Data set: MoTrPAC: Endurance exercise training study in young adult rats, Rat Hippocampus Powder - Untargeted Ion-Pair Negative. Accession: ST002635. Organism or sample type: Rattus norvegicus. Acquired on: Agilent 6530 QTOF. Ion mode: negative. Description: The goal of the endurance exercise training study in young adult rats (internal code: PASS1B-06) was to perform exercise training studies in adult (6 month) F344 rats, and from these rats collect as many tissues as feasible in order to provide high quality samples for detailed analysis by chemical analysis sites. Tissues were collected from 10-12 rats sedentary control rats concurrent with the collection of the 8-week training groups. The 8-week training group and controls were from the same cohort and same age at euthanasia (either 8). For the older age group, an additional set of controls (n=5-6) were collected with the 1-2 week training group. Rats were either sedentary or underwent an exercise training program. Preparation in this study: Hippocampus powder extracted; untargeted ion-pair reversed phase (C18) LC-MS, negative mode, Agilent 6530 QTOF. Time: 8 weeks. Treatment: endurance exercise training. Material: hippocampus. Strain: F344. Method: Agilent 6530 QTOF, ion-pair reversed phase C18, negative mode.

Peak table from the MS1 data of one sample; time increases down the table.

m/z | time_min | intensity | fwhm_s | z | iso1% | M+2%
883.053 | 13.32 | 1.7e3 | 11 | - | - | -
760.035 | 13.32 | 1.6e3 | 5 | - | - | -
917.047 | 13.32 | 1.6e3 | 11 | - | - | -
828.033 | 13.32 | 1.5e3 | 4 | - | - | -
529.023 | 13.32 | 1.2e3 | 15 | - | - | -
751.037 | 13.34 | 2.6e3 | 14 | - | - | -
601.030 | 13.34 | 2.4e3 | 30 | 1 | 45 | -
639.036 | 13.34 | 1.7e3 | 26 | - | - | -
710.031 | 13.34 | 1.7e3 | 11 | - | - | -
623.039 | 13.34 | 1.6e3 | 11 | 1 | 59 | -
907.059 | 13.34 | 1.6e3 | 42 | - | - | -
893.058 | 13.34 | 1.5e3 | 12 | - | - | -
901.054 | 13.34 | 1.4e3 | 21 | - | - | -
702.046 | 13.34 | 1.4e3 | 16 | - | - | -
957.069 | 13.34 | 1.2e3 | 9 | - | - | -
577.028 | 13.35 | 2.2e3 | 8 | - | - | -
905.046 | 13.35 | 1.5e3 | 22 | - | - | -
911.051 | 13.35 | 1.5e3 | 20 | - | - | -
947.059 | 13.35 | 1.5e3 | 7 | - | - | -
535.010 | 13.35 | 1.2e3 | 10 | - | - | -
733.046 | 13.37 | 3.0e3 | 12 | - | - | -
717.035 | 13.37 | 2.8e3 | 10 | - | - | -
729.045 | 13.37 | 2.7e3 | 25 | - | - | -
855.055 | 13.37 | 2.2e3 | 53 | - | - | -
831.045 | 13.37 | 2.2e3 | 14 | 1 | 52 | -
699.036 | 13.37 | 2.0e3 | 10 | - | - | -
919.059 | 13.37 | 1.7e3 | 7 | - | - | -
638.032 | 13.37 | 1.5e3 | 18 | - | - | -
778.037 | 13.37 | 1.4e3 | 14 | - | - | -
742.045 | 13.37 | 1.4e3 | 22 | - | - | -
589.033 | 13.37 | 1.4e3 | 12 | - | - | -
553.016 | 13.37 | 1.2e3 | 24 | - | - | -
739.036 | 13.39 | 3.0e3 | 20 | - | - | -
635.026 | 13.39 | 1.9e3 | 17 | - | - | -
913.058 | 13.39 | 1.7e3 | 20 | - | - | -
603.026 | 13.39 | 1.7e3 | 21 | - | - | -
764.048 | 13.39 | 1.4e3 | 20 | - | - | -
563.018 | 13.39 | 1.3e3 | 27 | - | - | -
788.057 | 13.39 | 1.3e3 | 8 | - | - | -
811.051 | 13.40 | 2.7e3 | 42 | - | - | -
555.014 | 13.40 | 1.9e3 | 22 | - | - | -
830.039 | 13.40 | 1.7e3 | 19 | - | - | -
882.071 | 13.40 | 1.3e3 | 10 | - | - | -
642.037 | 13.40 | 1.3e3 | 13 | - | - | -
943.069 | 13.40 | 1.3e3 | 25 | - | - | -
796.040 | 13.40 | 1.2e3 | 11 | - | - | -
817.045 | 13.42 | 3.1e3 | 15 | - | - | -
693.035 | 13.42 | 2.7e3 | 20 | - | - | -
895.060 | 13.42 | 2.0e3 | 10 | - | - | -
607.031 | 13.42 | 2.0e3 | 32 | - | - | -
591.030 | 13.42 | 1.8e3 | 39 | - | - | -
449.149 | 13.42 | 1.8e3 | 4 | - | - | -
768.051 | 13.42 | 1.6e3 | 5 | - | - | -
549.013 | 13.42 | 1.6e3 | 26 | - | - | -
664.030 | 13.42 | 1.2e3 | 23 | - | - | -
894.063 | 13.42 | 1.2e3 | 5 | - | - | -
614.027 | 13.42 | 1.1e3 | 35 | - | - | -
622.033 | 13.42 | 1.1e3 | 16 | - | - | -
647.034 | 13.44 | 2.5e3 | 20 | - | - | -
625.031 | 13.44 | 2.1e3 | 30 | - | - | -
881.054 | 13.44 | 2.0e3 | 30 | - | - | -
740.041 | 13.44 | 1.7e3 | 27 | - | - | -
636.020 | 13.44 | 1.7e3 | 13 | - | - | -
694.054 | 13.44 | 1.7e3 | 15 | - | - | -
575.027 | 13.44 | 1.6e3 | 9 | - | - | -
943.058 | 13.44 | 1.6e3 | 23 | - | - | -
660.053 | 13.44 | 1.6e3 | 8 | - | - | -
559.017 | 13.44 | 1.4e3 | 8 | - | - | -
674.050 | 13.44 | 1.4e3 | 11 | - | - | -
763.040 | 13.45 | 3.1e3 | 48 | - | - | -
839.051 | 13.45 | 3.0e3 | 44 | 1 | 42 | -
677.036 | 13.45 | 2.9e3 | 27 | - | - | -
789.048 | 13.45 | 2.9e3 | 19 | - | - | -
753.044 | 13.45 | 2.9e3 | 54 | 1 | 54 | 103
587.020 | 13.45 | 2.8e3 | 30 | - | - | -
703.045 | 13.45 | 2.8e3 | 29 | - | - | -
673.038 | 13.45 | 2.7e3 | 45 | - | - | -
723.040 | 13.45 | 2.7e3 | 49 | - | - | -
803.044 | 13.45 | 2.6e3 | 22 | - | - | -
643.034 | 13.45 | 2.5e3 | 46 | - | - | -
458.240 | 13.45 | 2.4e3 | 5 | - | - | -
859.050 | 13.45 | 2.2e3 | 20 | - | - | -
889.049 | 13.45 | 1.8e3 | 24 | - | - | -
700.035 | 13.45 | 1.8e3 | 24 | - | - | -
891.052 | 13.45 | 1.7e3 | 17 | - | - | -
581.021 | 13.45 | 1.7e3 | 35 | - | - | -
794.047 | 13.45 | 1.6e3 | 29 | - | - | -
734.046 | 13.45 | 1.5e3 | 21 | - | - | -
786.046 | 13.45 | 1.3e3 | 6 | - | - | -
561.016 | 13.45 | 1.3e3 | 5 | - | - | -
442.292 | 13.45 | 1.3e3 | 4 | - | - | -
616.037 | 13.45 | 1.3e3 | 18 | - | - | -
634.019 | 13.45 | 1.2e3 | 10 | - | - | -
585.328 | 13.45 | 1.2e3 | 5 | - | - | -
876.061 | 13.45 | 1.1e3 | 4 | - | - | -
633.030 | 13.47 | 3.3e3 | 36 | - | - | -
711.041 | 13.47 | 3.0e3 | 17 | - | - | -
667.027 | 13.47 | 2.4e3 | 23 | - | - | -
845.058 | 13.47 | 2.3e3 | 5 | - | - | -
861.056 | 13.47 | 2.2e3 | 46 | - | - | -
599.023 | 13.47 | 2.1e3 | 25 | - | - | -
231.944 | 13.47 | 2.0e3 | 45 | - | - | -
609.029 | 13.47 | 2.0e3 | 23 | 1 | 63 | -
690.033 | 13.47 | 1.7e3 | 13 | - | - | -
758.046 | 13.47 | 1.6e3 | 14 | - | - | -
567.018 | 13.47 | 1.6e3 | 21 | - | - | -
921.056 | 13.47 | 1.5e3 | 36 | - | - | -
909.065 | 13.47 | 1.5e3 | 7 | - | - | -
658.036 | 13.47 | 1.4e3 | 8 | - | - | -
947.068 | 13.47 | 1.2e3 | 22 | - | - | -
555.354 | 13.49 | 4.0e3 | 5 | 1 | 42 | -
651.029 | 13.49 | 3.0e3 | 47 | 1 | 44 | -
665.037 | 13.49 | 2.8e3 | 38 | - | - | -
801.049 | 13.49 | 2.8e3 | 52 | - | - | -
316.922 | 13.49 | 2.7e3 | 20 | - | - | -
663.030 | 13.49 | 2.7e3 | 54 | - | - | -
569.022 | 13.49 | 2.3e3 | 14 | - | - | -
873.053 | 13.49 | 2.3e3 | 44 | - | - | -
885.049 | 13.49 | 2.2e3 | 24 | 1 | 55 | -
746.042 | 13.49 | 2.1e3 | 15 | - | - | -
883.064 | 13.49 | 2.1e3 | 21 | - | - | -
595.033 | 13.49 | 2.0e3 | 20 | - | - | -
732.045 | 13.49 | 1.9e3 | 10 | - | - | -
917.065 | 13.49 | 1.9e3 | 29 | - | - | -
706.044 | 13.49 | 1.7e3 | 16 | - | - | -
955.975 | 13.49 | 1.7e3 | 42 | - | - | -
678.029 | 13.49 | 1.6e3 | 26 | - | - | -
662.041 | 13.49 | 1.6e3 | 26 | - | - | -
710.041 | 13.49 | 1.6e3 | 21 | - | - | -
826.036 | 13.49 | 1.5e3 | 15 | - | - | -
852.056 | 13.49 | 1.5e3 | 14 | - | - | -
750.056 | 13.49 | 1.5e3 | 20 | - | - | -
937.060 | 13.49 | 1.4e3 | 10 | - | - | -
965.056 | 13.49 | 1.3e3 | 23 | - | - | -
858.048 | 13.49 | 1.3e3 | 12 | - | - | -
959.068 | 13.49 | 1.2e3 | 11 | - | - | -
616.027 | 13.49 | 1.2e3 | 16 | - | - | -
939.074 | 13.49 | 1.2e3 | 9 | - | - | -
675.034 | 13.50 | 3.2e3 | 45 | - | - | -
745.039 | 13.50 | 2.7e3 | 31 | - | - | -
645.030 | 13.50 | 2.7e3 | 41 | - | - | -
833.053 | 13.50 | 2.5e3 | 42 | - | - | -
869.059 | 13.50 | 2.4e3 | 56 | - | - | -
847.054 | 13.50 | 2.3e3 | 44 | - | - | -
641.031 | 13.50 | 1.9e3 | 5 | - | - | -
893.067 | 13.50 | 1.8e3 | 37 | - | - | -
565.022 | 13.50 | 1.6e3 | 6 | - | - | -
694.044 | 13.50 | 1.6e3 | 9 | - | - | -
660.044 | 13.50 | 1.6e3 | 22 | - | - | -
935.061 | 13.50 | 1.5e3 | 14 | - | - | -
662.027 | 13.50 | 1.4e3 | 14 | - | - | -
511.019 | 13.50 | 1.3e3 | 18 | - | - | -
931.072 | 13.50 | 1.2e3 | 19 | - | - | -
941.067 | 13.50 | 1.1e3 | 10 | - | - | -
884.055 | 13.50 | 1.1e3 | 12 | - | - | -
626.041 | 13.50 | 1.1e3 | 6 | - | - | -
803.052 | 13.52 | 3.4e3 | 25 | - | - | -
669.030 | 13.52 | 2.8e3 | 37 | - | - | -
879.060 | 13.52 | 2.5e3 | 29 | - | - | -
637.026 | 13.52 | 2.5e3 | 49 | - | - | -
717.041 | 13.52 | 2.5e3 | 46 | - | - | -
889.061 | 13.52 | 2.1e3 | 24 | - | - | -
583.024 | 13.52 | 1.7e3 | 5 | - | - | -
686.031 | 13.52 | 1.7e3 | 11 | - | - | -
901.062 | 13.52 | 1.6e3 | 22 | - | - | -
143.992 | 13.52 | 1.6e3 | 20 | - | - | -
866.045 | 13.52 | 1.2e3 | 12 | - | - | -
697.036 | 13.54 | 3.0e3 | 30 | 1 | 57 | -
767.045 | 13.54 | 2.9e3 | 47 | - | - | -
853.052 | 13.54 | 2.6e3 | 47 | - | - | -
817.052 | 13.54 | 2.5e3 | 13 | - | - | -
664.039 | 13.54 | 1.6e3 | 18 | - | - | -
650.028 | 13.54 | 1.5e3 | 15 | - | - | -
533.014 | 13.54 | 1.4e3 | 14 | - | - | -
829.055 | 13.55 | 2.8e3 | 38 | - | - | -
799.048 | 13.55 | 2.7e3 | 42 | - | - | -
845.050 | 13.55 | 2.2e3 | 4 | - | - | -
726.041 | 13.55 | 2.1e3 | 23 | - | - | -
899.059 | 13.55 | 2.0e3 | 30 | - | - | -
627.020 | 13.55 | 2.0e3 | 26 | - | - | -
712.040 | 13.55 | 1.8e3 | 35 | - | - | -
913.066 | 13.55 | 1.5e3 | 22 | - | - | -
927.067 | 13.55 | 1.4e3 | 26 | - | - | -
674.036 | 13.55 | 1.4e3 | 7 | - | - | -
906.050 | 13.55 | 1.2e3 | 10 | - | - | -
841.049 | 13.57 | 2.9e3 | 46 | - | - | -
823.056 | 13.57 | 2.8e3 | 11 | - | - | -
705.043 | 13.57 | 2.6e3 | 26 | - | - | -
837.051 | 13.57 | 2.5e3 | 38 | - | - | -
774.049 | 13.57 | 2.1e3 | 36 | - | - | -
786.049 | 13.57 | 1.9e3 | 15 | - | - | -
561.024 | 13.57 | 1.5e3 | 20 | - | - | -
577.026 | 13.57 | 1.5e3 | 6 | - | - | -
870.053 | 13.57 | 1.5e3 | 15 | - | - | -
890.060 | 13.57 | 1.4e3 | 32 | - | - | -
595.023 | 13.57 | 1.4e3 | 14 | - | - | -
933.076 | 13.57 | 1.2e3 | 8 | - | - | -
399.323 | 13.57 | 1.1e3 | 28 | - | - | -
747.041 | 13.59 | 3.9e3 | 31 | - | - | -
721.040 | 13.59 | 3.6e3 | 38 | - | - | -
759.042 | 13.59 | 3.4e3 | 45 | - | - | -
532.111 | 13.59 | 3.3e3 | 6 | - | - | -
775.047 | 13.59 | 3.2e3 | 39 | - | - | -
510.130 | 13.59 | 3.2e3 | 6 | - | - | -
851.054 | 13.59 | 2.4e3 | 38 | - | - | -
863.058 | 13.59 | 2.3e3 | 44 | 1 | 74 | -
859.055 | 13.59 | 2.2e3 | 21 | - | - | -
798.054 | 13.59 | 2.0e3 | 36 | - | - | -
636.027 | 13.59 | 1.9e3 | 14 | - | - | -
690.043 | 13.59 | 1.8e3 | 23 | - | - | -
688.046 | 13.59 | 1.7e3 | 20 | - | - | -
585.019 | 13.59 | 1.7e3 | 25 | - | - | -
907.076 | 13.59 | 1.7e3 | 18 | - | - | -
472.004 | 13.59 | 1.7e3 | 88 | - | - | -
939.062 | 13.59 | 1.5e3 | 25 | - | - | -
680.049 | 13.59 | 1.5e3 | 21 | - | - | -
589.025 | 13.59 | 1.5e3 | 25 | - | - | -
904.048 | 13.59 | 1.2e3 | 5 | - | - | -
785.051 | 13.60 | 3.4e3 | 40 | 1 | 57 | -
733.038 | 13.60 | 3.3e3 | 39 | - | - | -
727.036 | 13.60 | 3.3e3 | 39 | - | - | -
699.034 | 13.60 | 3.1e3 | 21 | - | - | -
681.027 | 13.60 | 3.1e3 | 22 | 1 | 48 | 109
751.044 | 13.60 | 3.0e3 | 22 | - | - | -
619.027 | 13.60 | 2.4e3 | 52 | - | - | -
843.056 | 13.60 | 2.4e3 | 27 | - | - | -
659.035 | 13.60 | 2.4e3 | 47 | - | - | -
702.055 | 13.60 | 2.4e3 | 9 | - | - | -
617.086 | 13.60 | 2.3e3 | 7 | - | - | -
877.060 | 13.60 | 2.2e3 | 16 | - | - | -
742.048 | 13.60 | 2.0e3 | 26 | - | - | -
710.044 | 13.60 | 1.9e3 | 4 | - | - | -
887.061 | 13.60 | 1.9e3 | 41 | - | - | -
583.030 | 13.60 | 1.4e3 | 12 | - | - | -
787.047 | 13.62 | 4.3e3 | 34 | 1 | 57 | 68
757.044 | 13.62 | 3.7e3 | 37 | - | - | -
711.035 | 13.62 | 3.6e3 | 20 | - | - | -
701.034 | 13.62 | 3.4e3 | 40 | - | - | -
661.027 | 13.62 | 3.1e3 | 13 | - | - | -
707.039 | 13.62 | 3.1e3 | 39 | - | - | -
743.043 | 13.62 | 3.1e3 | 50 | 1 | 69 | -
783.045 | 13.62 | 3.1e3 | 11 | - | - | -
713.035 | 13.62 | 3.1e3 | 38 | - | - | -
735.044 | 13.62 | 3.0e3 | 38 | 1 | 61 | 108
825.052 | 13.62 | 2.9e3 | 37 | - | - | -
819.049 | 13.62 | 2.8e3 | 40 | - | - | -
793.051 | 13.62 | 2.7e3 | 45 | - | - | -
655.026 | 13.62 | 2.6e3 | 27 | - | - | -
649.028 | 13.62 | 2.5e3 | 52 | - | - | -
849.059 | 13.62 | 2.5e3 | 38 | - | - | -
845.061 | 13.62 | 2.4e3 | 16 | - | - | -
754.043 | 13.62 | 2.2e3 | 11 | - | - | -
597.023 | 13.62 | 2.2e3 | 13 | - | - | -
621.027 | 13.62 | 1.9e3 | 16 | - | - | -
875.053 | 13.62 | 1.9e3 | 18 | - | - | -
577.017 | 13.62 | 1.9e3 | 13 | - | - | -
704.053 | 13.62 | 1.8e3 | 17 | - | - | -
874.058 | 13.62 | 1.8e3 | 30 | - | - | -
891.067 | 13.62 | 1.6e3 | 17 | - | - | -
628.033 | 13.62 | 1.5e3 | 28 | - | - | -
640.037 | 13.62 | 1.4e3 | 12 | - | - | -
559.011 | 13.62 | 1.3e3 | 5 | - | - | -
634.034 | 13.62 | 1.3e3 | 14 | - | - | -
630.034 | 13.62 | 1.2e3 | 14 | - | - | -
626.030 | 13.62 | 1.2e3 | 6 | - | - | -
1166.696 | 13.64 | 3.7e3 | 19 | - | - | -
769.045 | 13.64 | 3.4e3 | 47 | 1 | 52 | 95
671.033 | 13.64 | 3.2e3 | 27 | - | - | -
773.048 | 13.64 | 3.1e3 | 33 | - | - | -
761.046 | 13.64 | 2.9e3 | 36 | - | - | -
691.036 | 13.64 | 2.9e3 | 47 | 1 | 66 | 103
779.045 | 13.64 | 2.9e3 | 20 | - | - | -
687.027 | 13.64 | 2.7e3 | 22 | - | - | -
813.050 | 13.64 | 2.5e3 | 38 | - | - | -
762.048 | 13.64 | 2.5e3 | 41 | - | - | -
631.027 | 13.64 | 2.4e3 | 44 | - | - | -
831.055 | 13.64 | 2.1e3 | 26 | - | - | -
871.052 | 13.64 | 2.0e3 | 55 | 1 | 85 | -
615.025 | 13.64 | 2.0e3 | 20 | - | - | -
750.048 | 13.64 | 2.0e3 | 26 | - | - | -
838.058 | 13.64 | 2.0e3 | 40 | - | - | -
862.068 | 13.64 | 1.8e3 | 12 | - | - | -
870.067 | 13.64 | 1.8e3 | 5 | - | - | -
607.024 | 13.64 | 1.8e3 | 13 | - | - | -
632.032 | 13.64 | 1.6e3 | 12 | - | - | -
642.037 | 13.64 | 1.5e3 | 20 | - | - | -
644.037 | 13.64 | 1.4e3 | 19 | - | - | -
929.056 | 13.64 | 1.4e3 | 41 | 1 | 84 | -
935.064 | 13.64 | 1.1e3 | 8 | - | - | -
1081.719 | 13.65 | 4.5e3 | 22 | - | - | -
725.041 | 13.65 | 3.9e3 | 27 | - | - | -
795.046 | 13.65 | 3.2e3 | 37 | - | - | -
781.047 | 13.65 | 3.2e3 | 24 | - | - | -
755.041 | 13.65 | 3.1e3 | 21 | - | - | -
827.051 | 13.65 | 3.0e3 | 39 | - | - | -
821.049 | 13.65 | 2.9e3 | 41 | 1 | 63 | 98
815.053 | 13.65 | 2.8e3 | 31 | - | - | -
777.046 | 13.65 | 2.8e3 | 11 | - | - | -
679.037 | 13.65 | 2.7e3 | 50 | 1 | 59 | -
689.039 | 13.65 | 2.6e3 | 43 | - | - | -
657.035 | 13.65 | 2.6e3 | 41 | - | - | -
835.057 | 13.65 | 2.5e3 | 16 | 1 | 71 | -
601.022 | 13.65 | 2.4e3 | 17 | - | - | -
728.040 | 13.65 | 2.4e3 | 18 | - | - | -
746.052 | 13.65 | 2.3e3 | 4 | - | - | -
875.064 | 13.65 | 2.1e3 | 13 | - | - | -
834.059 | 13.65 | 1.9e3 | 42 | - | - | -
848.048 | 13.65 | 1.9e3 | 9 | - | - | -
722.046 | 13.65 | 1.8e3 | 41 | - | - | -
716.046 | 13.65 | 1.8e3 | 7 | - | - | -
885.058 | 13.65 | 1.8e3 | 18 | - | - | -
925.059 | 13.65 | 1.7e3 | 15 | - | - | -
911.058 | 13.65 | 1.5e3 | 5 | - | - | -
100.934 | 13.65 | 1.4e3 | 7 | - | - | -
646.030 | 13.65 | 1.3e3 | 14 | - | - | -
916.073 | 13.65 | 1.3e3 | 38 | - | - | -
910.068 | 13.65 | 1.2e3 | 26 | - | - | -
928.069 | 13.65 | 1.1e3 | 20 | - | - | -
741.809 | 13.67 | 4.9e3 | 55 | - | - | -
741.043 | 13.67 | 3.2e3 | 41 | - | - | -
729.038 | 13.67 | 3.2e3 | 29 | 1 | 65 | 102
791.045 | 13.67 | 3.2e3 | 38 | 1 | 65 | -
719.038 | 13.67 | 3.0e3 | 40 | - | - | -
677.035 | 13.67 | 2.9e3 | 15 | - | - | -
685.034 | 13.67 | 2.7e3 | 40 | - | - | -
778.050 | 13.67 | 2.2e3 | 19 | - | - | -
814.063 | 13.67 | 2.1e3 | 24 | - | - | -
706.039 | 13.67 | 2.0e3 | 10 | - | - | -
611.020 | 13.67 | 1.9e3 | 22 | - | - | -
617.020 | 13.67 | 1.9e3 | 21 | - | - | -
758.055 | 13.67 | 1.8e3 | 8 | - | - | -
724.042 | 13.67 | 1.8e3 | 34 | - | - | -
903.063 | 13.67 | 1.7e3 | 27 | - | - | -
676.042 | 13.67 | 1.7e3 | 43 | - | - | -
666.033 | 13.67 | 1.6e3 | 21 | - | - | -
882.063 | 13.67 | 1.5e3 | 17 | - | - | -
589.019 | 13.67 | 1.5e3 | 16 | - | - | -
648.035 | 13.67 | 1.4e3 | 16 | - | - | -
888.063 | 13.67 | 1.4e3 | 30 | - | - | -
430.291 | 13.67 | 1.4e3 | 7 | - | - | -
884.069 | 13.67 | 1.4e3 | 27 | - | - | -
474.981 | 13.67 | 1.3e3 | 14 | - | - | -
896.062 | 13.67 | 1.2e3 | 27 | - | - | -
359.184 | 13.69 | 3.9e3 | 5 | - | - | -
713.027 | 13.69 | 3.5e3 | 13 | 1 | 55 | -
749.045 | 13.69 | 3.0e3 | 43 | - | - | -
807.047 | 13.69 | 3.0e3 | 41 | 1 | 70 | 102
653.022 | 13.69 | 2.3e3 | 13 | - | - | -
802.059 | 13.69 | 2.1e3 | 31 | - | - | -
444.161 | 13.69 | 2.1e3 | 6 | - | - | -
710.048 | 13.69 | 2.0e3 | 9 | - | - | -
690.037 | 13.69 | 2.0e3 | 7 | - | - | -
812.051 | 13.69 | 1.8e3 | 42 | - | - | -
381.166 | 13.69 | 1.8e3 | 4 | - | - | -
635.019 | 13.69 | 1.7e3 | 15 | - | - | -
860.066 | 13.69 | 1.5e3 | 21 | - | - | -
876.057 | 13.69 | 1.4e3 | 39 | - | - | -
894.068 | 13.69 | 1.2e3 | 35 | - | - | -
715.039 | 13.70 | 4.0e3 | 32 | - | - | -
768.057 | 13.70 | 2.3e3 | 23 | - | - | -
818.052 | 13.70 | 1.9e3 | 21 | - | - | -
599.015 | 13.70 | 1.9e3 | 14 | - | - | -
814.050 | 13.70 | 1.9e3 | 25 | - | - | -
856.059 | 13.70 | 1.8e3 | 27 | - | - | -
828.057 | 13.70 | 1.8e3 | 26 | - | - | -
854.058 | 13.70 | 1.6e3 | 55 | - | - | -
858.064 | 13.70 | 1.6e3 | 24 | - | - | -
908.077 | 13.70 | 1.3e3 | 20 | - | - | -
949.080 | 13.70 | 1.2e3 | 6 | - | - | -
797.048 | 13.72 | 3.3e3 | 39 | - | - | -
739.044 | 13.72 | 3.3e3 | 27 | - | - | -
709.036 | 13.72 | 3.0e3 | 37 | - | - | -
817.059 | 13.72 | 2.9e3 | 17 | - | - | -
829.045 | 13.72 | 2.7e3 | 13 | - | - | -
820.056 | 13.72 | 2.1e3 | 36 | - | - | -
605.016 | 13.72 | 2.1e3 | 24 | - | - | -
850.062 | 13.72 | 2.1e3 | 35 | - | - | -
696.039 | 13.72 | 2.0e3 | 29 | - | - | -
734.046 | 13.72 | 1.8e3 | 22 | - | - | -
832.063 | 13.72 | 1.7e3 | 36 | - | - | -
862.056 | 13.72 | 1.7e3 | 16 | - | - | -
583.011 | 13.72 | 1.6e3 | 14 | - | - | -
702.043 | 13.72 | 1.6e3 | 10 | - | - | -
816.064 | 13.72 | 1.5e3 | 19 | - | - | -
666.043 | 13.72 | 1.5e3 | 9 | - | - | -
656.051 | 13.72 | 1.4e3 | 8 | - | - | -
917.050 | 13.72 | 1.2e3 | 8 | - | - | -
500.254 | 13.72 | 1.1e3 | 4 | - | - | -
765.044 | 13.74 | 3.9e3 | 34 | 1 | 52 | -
751.040 | 13.74 | 2.8e3 | 14 | - | - | -
681.022 | 13.74 | 2.7e3 | 16 | - | - | -
705.034 | 13.74 | 2.6e3 | 24 | - | - | -
790.052 | 13.74 | 2.3e3 | 32 | - | - | -
689.028 | 13.74 | 2.2e3 | 15 | - | - | -
784.052 | 13.74 | 2.0e3 | 8 | - | - | -
879.054 | 13.74 | 1.8e3 | 23 | 1 | 87 | -
844.057 | 13.74 | 1.7e3 | 39 | - | - | -
852.061 | 13.74 | 1.6e3 | 16 | - | - | -
597.010 | 13.74 | 1.6e3 | 12 | - | - | -
858.053 | 13.74 | 1.5e3 | 6 | - | - | -
